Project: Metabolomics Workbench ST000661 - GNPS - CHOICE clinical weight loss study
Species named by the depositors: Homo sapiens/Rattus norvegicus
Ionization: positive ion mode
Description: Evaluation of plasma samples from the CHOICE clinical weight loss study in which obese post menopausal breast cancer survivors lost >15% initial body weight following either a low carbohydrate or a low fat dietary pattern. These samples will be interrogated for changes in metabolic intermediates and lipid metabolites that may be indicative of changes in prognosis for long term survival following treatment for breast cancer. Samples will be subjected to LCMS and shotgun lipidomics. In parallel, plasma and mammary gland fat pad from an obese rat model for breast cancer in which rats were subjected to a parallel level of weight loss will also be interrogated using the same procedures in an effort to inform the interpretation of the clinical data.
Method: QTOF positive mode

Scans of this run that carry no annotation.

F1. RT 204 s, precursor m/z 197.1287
88.9350 [5] 113.0350 [41] 114.9513 [12] 116.9658 [100] 118.9762 [12] 155.0812 [33] 197.1296 [66]

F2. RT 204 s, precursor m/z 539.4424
59.0645 [40] 225.0625 [6] 262.0864 [5] 345.1879 [5] 476.3748 [9] 539.4443 [100]

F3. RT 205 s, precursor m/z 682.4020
201.0448 [4] 365.2923 [4] 470.3998 [20] 488.4039 [27] 503.3646 [3] 581.2751 [10] 581.3123 [9] 622.0416 [8] 624.3975 [4] 637.3437 [86] 665.3436 [8] 682.4012 [100]

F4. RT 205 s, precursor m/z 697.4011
217.0176 [45] 485.3546 [4] 503.3688 [100] 581.2549 [3] 637.3050 [16] 637.3344 [21] 697.4014 [63]

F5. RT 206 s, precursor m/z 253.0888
59.0642 [44] 114.9528 [3] 116.9687 [81] 134.9790 [7] 152.9895 [3] 195.0364 [100] 253.0879 [8]

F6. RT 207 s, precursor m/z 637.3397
165.0298 [3] 195.0344 [4] 297.1223 [4] 353.1844 [8] 393.0855 [2] 469.1093 [3] 525.1849 [14] 577.2944 [2] 579.3584 [2] 581.2401 [17] 581.2692 [9] 581.2967 [3] 619.0178 [3] 637.3393 [100]

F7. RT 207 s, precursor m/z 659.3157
133.0873 [100]

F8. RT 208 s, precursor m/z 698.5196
217.0164 [49] 218.0209 [12] 261.2237 [5] 335.2544 [7] 351.2473 [9] 503.3697 [26] 504.3736 [94] 529.3881 [19] 611.4685 [7] 613.4826 [12] 629.4804 [13] 638.3043 [11] 638.3544 [5] 698.5219 [100]

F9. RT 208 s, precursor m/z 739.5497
59.0641 [8] 259.0681 [8] 468.3654 [2] 503.3696 [4] 679.2841 [1] 704.4638 [4] 721.2800 [2] 739.5485 [100]

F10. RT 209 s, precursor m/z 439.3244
81.0760 [7] 95.0964 [9] 116.9686 [6] 123.1154 [7] 137.0587 [9] 221.1163 [6] 243.2107 [8] 259.2475 [7] 289.1850 [7] 369.2431 [10] 379.2544 [76] 421.3421 [8] 421.3617 [14] 439.3253 [100]

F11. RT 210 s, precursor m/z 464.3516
138.0644 [3] 139.0741 [4] 177.0912 [21] 178.0948 [13] 386.3427 [3] 400.3656 [11] 404.3624 [14] 418.3739 [12] 428.3584 [23] 445.3651 [4] 446.3707 [100]

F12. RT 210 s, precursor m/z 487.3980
232.9833 [1] 423.3741 [3] 425.3925 [2] 427.0108 [4] 427.0335 [1] 433.3604 [1] 441.3979 [6] 445.3647 [2] 451.3737 [15] 469.3843 [25] 487.3951 [100]

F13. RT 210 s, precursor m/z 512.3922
83.0856 [6] 137.0676 [20] 209.1159 [35] 210.1244 [25] 318.1359 [6] 381.2666 [20] 390.9832 [28] 407.3162 [7] 435.3463 [7] 461.3639 [15] 477.3526 [46] 495.3803 [23] 512.3882 [100]

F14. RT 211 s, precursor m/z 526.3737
181.1270 [4] 229.1430 [5] 263.2386 [5] 341.3076 [14] 365.3030 [5] 421.3232 [7] 445.3622 [18] 463.3732 [11] 463.4099 [5] 491.3698 [5] 508.3373 [6] 508.3739 [7] 509.3412 [15] 526.3770 [100]

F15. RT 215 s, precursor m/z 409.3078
116.9685 [5] 149.1292 [4] 151.0756 [14] 165.0928 [4] 191.1085 [5] 195.0359 [19] 203.1056 [5] 205.1215 [5] 349.2432 [15] 367.2476 [4] 390.9815 [6] 391.2221 [4] 391.3157 [6] 409.3107 [100]

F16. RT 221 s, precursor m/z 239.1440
105.0330 [9] 110.0206 [11] 114.9567 [5] 116.9686 [11] 126.1041 [6] 127.0524 [26] 127.0889 [10] 128.0361 [13] 155.0429 [23] 163.0734 [38] 170.0810 [20] 197.0443 [10] 197.0887 [31] 239.1413 [100]

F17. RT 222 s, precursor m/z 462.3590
139.0392 [29] 147.0677 [13] 156.0652 [98] 156.0833 [14] 203.1035 [9] 402.3433 [54] 420.3389 [27] 420.3762 [18] 421.3456 [13] 427.3484 [11] 444.3625 [40] 444.4066 [10] 445.3620 [14] 462.3552 [100]

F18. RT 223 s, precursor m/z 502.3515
131.0843 [4] 195.0356 [5] 229.1048 [3] 229.1388 [12] 289.1278 [5] 313.2741 [50] 313.2983 [3] 389.2293 [8] 461.3177 [6] 467.3705 [76] 467.3966 [4] 484.2757 [4] 485.3912 [17] 502.3560 [100]

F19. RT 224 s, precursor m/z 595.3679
116.9683 [8] 195.0357 [100] 401.1917 [43] 401.2146 [4] 489.2661 [4] 595.3683 [32]

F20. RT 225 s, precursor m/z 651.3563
116.9717 [2] 165.0300 [1] 184.0721 [2] 195.0373 [8] 232.9760 [1] 353.1855 [10] 595.2926 [14] 595.3064 [11] 605.4066 [3] 633.3672 [3] 651.3592 [100]

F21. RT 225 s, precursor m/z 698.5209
171.1036 [5] 227.1288 [7] 399.2345 [19] 399.2585 [5] 425.2469 [4] 493.3895 [12] 509.3839 [17] 557.4161 [10] 582.2426 [4] 629.4655 [4] 638.3113 [10] 663.4797 [35] 681.4971 [4] 698.5182 [100]

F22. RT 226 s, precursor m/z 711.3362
59.0648 [7] 517.3488 [100] 711.3339 [68]

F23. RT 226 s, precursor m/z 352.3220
116.9693 [5] 148.8866 [4] 232.9854 [22] 250.9927 [2] 293.0229 [11] 306.3144 [37] 306.3220 [16] 317.2764 [3] 352.3244 [100]

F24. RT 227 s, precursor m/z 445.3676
83.0863 [4] 97.1040 [6] 99.1156 [4] 111.1161 [6] 149.0597 [12] 165.0909 [9] 167.0710 [48] 187.1141 [10] 191.1164 [6] 203.1093 [5] 205.1211 [13] 231.1368 [13] 427.3533 [100] 445.3620 [91]

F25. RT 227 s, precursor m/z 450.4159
59.0677 [20] 89.0612 [19] 133.0872 [3] 151.0974 [21] 154.0825 [12] 195.0283 [8] 195.0342 [20] 232.9824 [4] 256.1749 [5] 281.0467 [5] 347.3192 [100] 432.3502 [18] 433.3862 [36]

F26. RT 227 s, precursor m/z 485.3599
195.0375 [1] 427.0094 [14] 485.3604 [100]

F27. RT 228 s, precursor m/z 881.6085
184.0711 [9] 195.0375 [100] 464.3632 [10] 564.3626 [5] 794.5108 [6] 845.5444 [20] 846.6039 [60] 863.5762 [80] 864.5584 [7]

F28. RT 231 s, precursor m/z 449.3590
59.0679 [17] 116.9669 [14] 125.0585 [10] 155.0730 [7] 195.0366 [16] 244.8263 [15] 255.0018 [9] 366.2129 [11] 389.3437 [7] 392.2299 [15] 430.9554 [12] 431.3494 [15] 431.4373 [29] 449.3560 [100]

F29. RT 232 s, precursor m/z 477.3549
191.1065 [17] 195.0347 [42] 379.3165 [20] 379.3553 [32] 389.3089 [15] 389.3485 [20] 417.3299 [21] 417.3848 [100] 421.3691 [41] 427.3610 [16] 435.3394 [16] 459.3608 [32] 459.3896 [67] 460.2779 [22]

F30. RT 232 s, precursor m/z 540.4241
191.0987 [3] 191.1096 [3] 235.0899 [4] 253.1091 [4] 271.1188 [3] 274.0638 [4] 340.3239 [11] 505.3759 [5] 505.3968 [6] 523.3598 [7] 523.3853 [3] 523.4030 [4] 538.7413 [9] 540.4219 [100]
